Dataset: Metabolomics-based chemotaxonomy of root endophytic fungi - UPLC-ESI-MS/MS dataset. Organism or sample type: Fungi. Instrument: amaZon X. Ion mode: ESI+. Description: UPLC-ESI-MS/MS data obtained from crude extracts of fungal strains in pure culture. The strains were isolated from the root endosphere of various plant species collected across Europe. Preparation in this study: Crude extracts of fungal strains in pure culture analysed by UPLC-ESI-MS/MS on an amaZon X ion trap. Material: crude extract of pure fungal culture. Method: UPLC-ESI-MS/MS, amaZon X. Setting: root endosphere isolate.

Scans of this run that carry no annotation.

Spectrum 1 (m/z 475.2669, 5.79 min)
170.9635:83 199.0749:89 227.0830:197 228.1106:77 231.0156:320 232.0275:67 245.0893:338 246.1990:65 314.9742:120 348.0886:82 388.9763:192 389.9739:74 411.8089:66 413.9724:118 415.0917:125 415.3999:73 415.9089:75 417.1747:105 438.9306:76 439.2440:72 446.0576:67 448.2419:89 455.2715:121 456.1451:268 457.1437:999 457.8378:70 458.1751:325 459.2610:324

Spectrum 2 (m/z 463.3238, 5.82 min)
207.9893:134 209.9194:67 273.9244:58 290.9502:63 291.9813:146 292.9214:68 308.9692:313 310.9588:92 317.1052:117 317.9801:411 318.9506:75 319.9767:84 335.9951:999 337.0089:185 338.0200:461 400.0231:98 418.0159:288 419.0421:63 420.0382:183 434.1191:59 436.0389:742 437.0349:148 438.0634:196 443.9056:74 444.1759:166 445.0868:93 446.1625:59 447.1249:95

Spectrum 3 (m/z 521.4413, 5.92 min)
358.1185:121 359.1180:38 443.1544:35 475.1526:31 503.1472:999 504.1034:223

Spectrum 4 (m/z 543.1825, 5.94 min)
253.0288:157 338.0767:123 339.0858:32 398.0841:999 399.0735:185 400.1061:48 483.1257:68 522.9877:37

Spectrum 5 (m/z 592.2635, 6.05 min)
171.1758:30 358.1038:111 429.1925:87 433.1807:117 447.1113:39 465.1775:42 475.1639:152 493.1475:112 494.2121:35 514.1949:41 546.1671:33 556.1920:52 556.9675:33 573.2618:39 574.1930:999 575.1829:277 576.1938:59

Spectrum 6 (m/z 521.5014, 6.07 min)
232.1096:30 260.0920:37 313.1124:38 358.0934:84 359.1424:104 378.0146:47 396.1054:30 406.1413:37 460.9562:38 484.9938:33 485.9091:38 487.1759:47 501.9499:44 502.2012:64 503.1528:999 504.1304:192 505.1649:213

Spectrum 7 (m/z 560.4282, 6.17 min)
195.1210:188 196.1284:66 223.0880:285 224.0853:59 251.0352:194 252.0580:38 415.0667:34 496.2023:44 514.0536:33 522.8553:35 524.2019:316 525.1155:128 541.1523:88 541.8331:89 542.1762:999 543.1442:267 544.1847:81

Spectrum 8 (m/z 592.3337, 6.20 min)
286.9376:149 297.0109:231 299.0527:179 376.1046:138 429.0909:117 470.0001:98 475.1093:114 488.0626:142 503.1645:94 508.2228:96 528.0571:145 530.0752:94 531.1672:128 532.1040:175 544.8711:101 545.1390:176 547.2520:93 549.0762:113 553.0291:107 553.9424:115 555.2279:98 556.1329:265 561.1942:110 573.1298:493 573.5149:125 574.1967:999 575.1328:516 575.9893:271

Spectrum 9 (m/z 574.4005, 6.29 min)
209.1018:306 237.0935:784 238.0485:110 265.0670:159 510.2482:58 538.1851:239 539.1691:67 556.1747:999 557.2075:290 558.1862:53

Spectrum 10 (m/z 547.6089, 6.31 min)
232.9635:79 234.9118:58 292.9240:89 294.9095:47 301.9333:32 360.0053:252 360.9725:34 361.9978:84 420.0309:999 421.0311:252 422.0129:443 460.0382:120

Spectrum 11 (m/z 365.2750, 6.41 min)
293.0157:60 318.9907:359 319.9988:74 346.0068:53 346.9978:999 348.0186:299

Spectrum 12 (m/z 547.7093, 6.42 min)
232.9467:81 234.9424:48 292.9417:35 294.9341:42 332.9829:31 360.0098:268 361.0014:35 361.9792:141 420.0072:999 420.9990:156 422.0080:338 460.0335:99 461.0491:34 462.0001:45

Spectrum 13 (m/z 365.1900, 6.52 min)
292.9966:60 305.0622:53 318.2334:37 318.9843:274 320.0345:53 333.0295:243 334.0820:31 345.9914:101 347.0112:999 347.9818:202

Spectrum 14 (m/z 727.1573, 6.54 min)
289.9948:53 317.0158:61 317.9628:218 319.0201:55 344.9615:253 346.0021:480 346.9669:144 362.9691:364 364.0057:947 364.9694:205 653.1604:42 654.9415:59 663.0000:50 665.2017:44 678.9548:88 680.0079:56 681.0038:97 681.9870:79 688.9762:55 690.0331:72 691.0405:141 691.3175:44 692.0089:67 706.9921:515 708.0438:455 709.0029:999 709.9858:390 711.0237:49

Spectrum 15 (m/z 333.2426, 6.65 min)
131.0764:64 189.2406:46 213.9837:42 220.9564:48 263.1100:60 265.0525:49 271.0233:51 273.1738:125 274.1292:71 275.0128:77 286.1062:95 287.0598:62 288.0261:95 288.9685:957 290.0274:220 291.0427:186 296.2507:74 300.8721:59 302.9636:59 303.9840:92 305.0148:999 306.0296:187 306.9956:80 313.2319:600 314.1780:138 315.0321:685 316.0275:103 317.0326:45

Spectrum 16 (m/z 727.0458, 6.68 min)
317.0424:71 344.9398:217 345.9600:284 347.0073:80 363.0037:302 364.0304:665 365.0010:206 625.9661:67 652.9222:79 662.0838:68 663.0504:82 666.9521:76 679.0626:277 679.8345:96 680.0793:72 681.0831:98 688.8671:75 689.0938:72 689.8214:70 690.0249:73 690.2604:65 691.0211:152 706.9847:787 707.3070:104 708.0372:474 708.9711:999 709.3287:160 710.0844:305

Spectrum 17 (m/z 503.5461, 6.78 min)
317.9495:40 358.0850:999 359.0480:196 360.0588:35 375.9525:33 376.1883:38 378.0244:138 443.1095:235 444.1548:75 461.1167:138 462.1986:50 475.1746:311 476.1825:97 487.2278:39

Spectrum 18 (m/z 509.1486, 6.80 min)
316.9993:79 331.0252:49 357.0033:85 374.9837:66 380.0291:107 419.0682:110 421.0557:290 422.0484:91 425.0296:120 435.1176:60 437.0524:37 438.0868:34 439.0479:145 440.0621:45 450.0313:38 452.0063:166 453.0642:193 454.0747:65 463.0184:340 464.0787:84 464.9922:87 467.0100:41 481.0424:999 482.0257:277 483.0099:41 490.1571:39 490.9592:52 492.0764:54

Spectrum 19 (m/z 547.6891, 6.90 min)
232.8972:78 234.9271:38 292.9606:62 294.9271:44 299.9698:33 359.9848:189 360.9841:43 362.0472:100 420.0159:999 421.0221:195 422.0198:398 460.0100:57 461.0136:36 462.0351:46

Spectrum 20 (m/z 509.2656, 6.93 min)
321.0453:149 351.1247:124 374.9778:239 381.0404:436 421.0194:373 437.9401:196 446.0606:137 447.7231:125 447.9373:154 448.8116:127 451.0915:205 453.0297:153 463.0540:179 465.0211:125 467.1742:183 472.1980:312 473.1050:150 474.1335:207 481.0084:999 482.0158:333 490.0995:522 490.3066:168 491.1762:673 492.0677:191 492.3264:147 493.0957:375 494.1434:154 500.3349:169

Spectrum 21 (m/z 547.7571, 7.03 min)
232.9496:104 234.9535:47 292.9086:92 294.9121:45 299.9596:41 359.9901:190 361.0476:37 362.0037:133 420.0111:999 421.0309:139 422.0203:409 459.9875:71 461.9974:42

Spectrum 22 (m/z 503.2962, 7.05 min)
153.0513:31 231.0106:30 316.0988:33 358.0979:999 359.0662:161 376.1162:35 443.1260:265 444.1152:41 461.1495:125 475.1662:294 476.2339:49

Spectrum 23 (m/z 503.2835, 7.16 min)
231.1029:73 280.0475:595 281.0429:80 316.0592:72 358.0699:999 359.0685:234 377.9750:52 443.1204:313 444.2727:87 447.1410:49 457.0639:43 458.1254:46 459.1435:63 460.9615:55 461.2146:87 462.1886:56 466.0141:79 467.2131:81 468.0362:46 469.2384:45 475.1703:421 476.2467:70 483.1441:56 483.7740:70 484.2216:287 485.1249:218 485.2685:50 486.2765:101

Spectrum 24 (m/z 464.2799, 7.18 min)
185.0737:999 186.0560:61 335.0432:52 336.2033:39 349.1895:36 375.1005:42 426.3322:115 427.2065:177 428.3859:70 429.1487:61 435.0867:36 444.2336:121 445.3048:206 446.3098:116 447.2090:67

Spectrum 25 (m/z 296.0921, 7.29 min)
111.9986:32 114.0496:33 121.1569:31 149.1100:46 151.0667:54 175.1339:31 209.1576:33 212.0073:38 212.2679:31 260.1557:43 261.0701:45 277.0999:105 278.2257:999 279.1849:118

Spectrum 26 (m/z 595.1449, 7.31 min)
284.2580:311 285.2846:56 365.2998:34 383.3513:121 384.3280:30 393.3208:270 394.3461:76 395.3028:79 411.3421:651 412.3150:170 539.3503:62 541.3544:31 542.3386:30 557.3593:413 558.3481:122 559.3436:97 575.3507:999 576.2942:329 577.2992:134

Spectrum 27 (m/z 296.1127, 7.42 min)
107.0786:39 109.1479:69 125.9035:38 134.0793:39 134.9572:39 137.1239:55 145.1131:62 149.0577:46 151.0539:70 152.1065:37 154.1314:95 163.1489:69 172.0164:99 183.1026:61 196.1761:104 198.0205:47 212.1821:43 224.0023:41 236.0498:46 248.1622:94 249.1289:66 250.2376:622 260.2476:44 262.9915:52 276.1913:56 277.1434:247 278.1901:999 279.2259:167

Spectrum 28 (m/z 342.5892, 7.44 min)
109.1022:39 177.0262:33 184.1601:68 231.0844:40 238.9243:40 239.1875:103 240.1727:30 242.0074:42 243.1579:72 267.0218:35 278.1939:372 279.1782:71 280.2654:102 281.0860:75 283.0936:33 296.2576:454 297.3021:144 307.0202:114 307.1910:56 314.1284:33 323.1514:181 324.2386:999 325.1582:448 325.2534:68 326.0991:36 331.6781:34

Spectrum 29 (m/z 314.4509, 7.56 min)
121.1612:35 233.1617:57 250.2116:813 251.2196:188 261.2394:34 268.2341:999 269.2659:205 270.3010:61 279.2184:31 296.2457:842 297.2324:138

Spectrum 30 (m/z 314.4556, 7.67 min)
135.0671:37 149.0912:39 163.1461:32 233.1377:78 250.1982:750 251.2396:49 268.2299:999 269.2413:45 270.2651:53 296.1987:692

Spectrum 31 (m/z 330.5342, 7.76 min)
241.2268:101 266.2167:537 267.1995:115 268.2471:44 284.2101:999 285.1965:218 294.2277:40 312.1972:507 313.2001:63

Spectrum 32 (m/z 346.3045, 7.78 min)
280.2045:43 282.2796:79 298.2725:119 310.2557:159 326.2272:276 327.2545:69 328.2546:999 329.2830:217

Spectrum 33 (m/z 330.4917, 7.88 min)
241.2324:60 266.2332:500 267.2310:97 268.2511:74 269.2597:31 284.2621:999 285.2452:163 294.2117:32 310.2501:109 311.2605:104 312.2034:354 313.2482:76

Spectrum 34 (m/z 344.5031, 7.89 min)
241.2021:62 280.2271:354 281.1510:61 281.3145:39 282.2379:67 291.2126:43 298.2689:440 299.2977:82 308.1699:34 309.2592:59 310.2667:69 326.2523:999 327.2194:148 328.2735:182

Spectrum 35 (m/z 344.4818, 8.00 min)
240.2151:999 241.1996:213 280.2220:172 281.1872:59 282.2495:43 298.2667:257 299.2276:56 326.2380:510 327.2322:93 328.2353:58

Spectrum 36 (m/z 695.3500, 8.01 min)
368.2133:115 369.2644:70 384.2740:53 386.2486:52 495.1919:43 513.3929:36 613.4724:50 614.4451:37 629.3754:77 630.3264:32 631.3625:119 639.3348:59 641.3729:152 642.3784:84 647.5259:46 649.2783:67 657.3812:301 658.3939:156 659.4114:684 660.0308:39 660.3955:265 675.4061:690 676.3578:263 677.3709:999 678.4201:231

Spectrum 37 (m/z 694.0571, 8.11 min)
338.2495:61 384.3170:617 385.3010:155 483.3570:53 511.3608:72 611.3733:53 629.3741:186 630.4028:111 631.3061:40 639.3943:43 641.3708:44 647.4181:252 648.4409:97 657.4013:356 658.3335:119 659.4178:135 675.3882:999 676.3750:314 677.0768:39 677.4106:103

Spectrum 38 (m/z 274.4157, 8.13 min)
102.1188:122 103.0495:34 106.1280:205 229.2387:35 230.0818:52 230.2606:55 255.2139:36 256.2733:999 257.0576:50 257.2393:32

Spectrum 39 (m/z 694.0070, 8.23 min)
322.3137:78 338.2786:36 368.3243:457 384.3447:158 385.2962:61 386.3166:159 467.3353:88 495.3451:86 513.3503:126 595.4203:67 611.3055:41 613.4221:251 629.4010:44 630.3466:40 631.3849:234 641.3679:485 646.9947:58 647.4397:65 649.3887:135 657.3929:219 658.3352:58 658.5128:35 659.3914:917 674.3282:65 675.0552:77 675.3571:583 676.3726:169 677.3838:999

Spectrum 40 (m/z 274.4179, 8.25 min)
106.1113:231 137.1461:49 142.9691:46 147.0550:76 157.0878:102 161.0865:81 163.1389:57 171.9908:62 173.0706:113 175.1432:87 183.1175:125 210.9281:48 212.2004:134 216.0505:83 227.0858:53 227.8679:136 228.9438:84 230.2217:73 237.1499:99 243.0340:210 254.2284:105 255.0719:217 256.2408:999 257.1456:157 257.3240:83

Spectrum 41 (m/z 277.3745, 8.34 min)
109.1181:96 121.1243:200 123.0511:74 133.0791:73 135.1018:91 147.0922:147 149.0814:172 157.1045:81 161.0670:148 163.1440:196 171.0772:179 175.0418:256 177.0725:90 179.0281:101 189.0677:187 193.0604:109 195.0569:100 203.0745:107 207.1023:447 208.1205:122 215.1845:98 217.1801:509 221.1336:192 231.1777:264 241.1482:561 242.0725:116 259.1461:999 260.1629:128

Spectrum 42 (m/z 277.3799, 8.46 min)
121.0922:240 135.1034:364 147.0345:204 149.0740:306 157.0919:148 159.1099:168 161.0628:298 163.1750:149 171.1848:245 173.1979:92 175.1411:329 179.1475:140 185.1208:157 189.0820:285 193.0310:232 195.0998:111 199.1380:135 203.0690:116 207.1115:624 217.1468:750 221.1280:317 231.1613:296 235.0708:130 241.1678:870 242.1220:132 257.1149:102 259.1058:999 260.1195:128

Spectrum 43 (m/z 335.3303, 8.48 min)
235.9536:60 291.0931:38 297.2136:40 310.7722:32 314.1884:32 315.2224:750 315.9644:30 316.2844:112 317.1605:999 318.1674:156 319.1990:35 327.7719:39

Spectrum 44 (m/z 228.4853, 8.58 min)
100.1150:277 181.0217:530 182.9903:102 184.8618:344 201.9595:999 202.8971:418 209.0012:559

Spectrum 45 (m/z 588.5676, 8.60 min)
228.0009:120 241.0705:32 254.0242:35 268.0393:38 286.0840:173 288.0171:33 314.0510:40 332.0880:999 333.0615:190 334.1052:42 557.2427:37 569.2568:32 570.2943:861 571.2897:424 572.3276:83 578.7046:33

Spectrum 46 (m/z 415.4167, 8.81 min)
117.0562:43 119.0822:999 120.1574:77 127.0320:85 133.0384:186 151.0387:45 247.0033:109 258.9750:34 277.0338:114 279.0110:72 294.9919:248 397.1329:147 398.1543:77

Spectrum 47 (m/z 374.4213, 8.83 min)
268.2599:42 296.2185:48 314.2015:999 315.2304:172 355.2828:75 356.3017:109

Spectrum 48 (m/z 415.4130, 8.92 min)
119.0890:999 120.0885:73 127.0278:38 133.0170:143 151.0056:34 246.9806:96 259.0497:48 276.9987:89 279.0800:50 295.0536:293 296.0215:51 368.3110:33 384.3599:56 397.1227:166 398.1404:40

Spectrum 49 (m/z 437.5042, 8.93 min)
160.9960:107 173.0885:47 195.0150:112 224.1468:49 231.1235:58 248.0842:51 260.8974:62 264.0841:49 267.1035:54 281.1090:72 283.1021:147 284.0222:83 303.0287:999 303.9680:111 346.9906:102 393.2365:68 403.2583:50 404.2729:89 407.1318:92 416.0562:85 418.2395:56 419.1768:96 420.1085:103 421.0308:53 421.2713:117 426.3033:63 428.5230:46 430.1156:54

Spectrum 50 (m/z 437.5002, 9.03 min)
229.0273:110 267.1328:87 281.2101:83 283.0688:89 284.0936:80 293.1032:94 303.0269:999 304.0212:106 305.1598:76 321.1507:93 340.1547:83 344.1859:105 377.1664:87 378.8716:92 379.1751:150 388.9592:76 405.1905:82 408.1765:115 415.6772:95 418.2489:323 419.1704:470 419.4242:80 420.2612:713 421.2376:381 426.6678:108 428.2286:145 429.1712:135 429.7383:204

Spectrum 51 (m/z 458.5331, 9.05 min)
202.0580:56 326.2058:58 345.2571:57 346.2693:174 380.2834:130 381.2204:46 382.3797:39 394.3746:122 395.1473:42 396.2312:68 398.2827:447 399.2435:108 412.3101:438 413.3289:170 422.2759:39 423.2014:46 424.3152:36 439.1812:67 440.3218:999 441.2909:361 442.3604:272
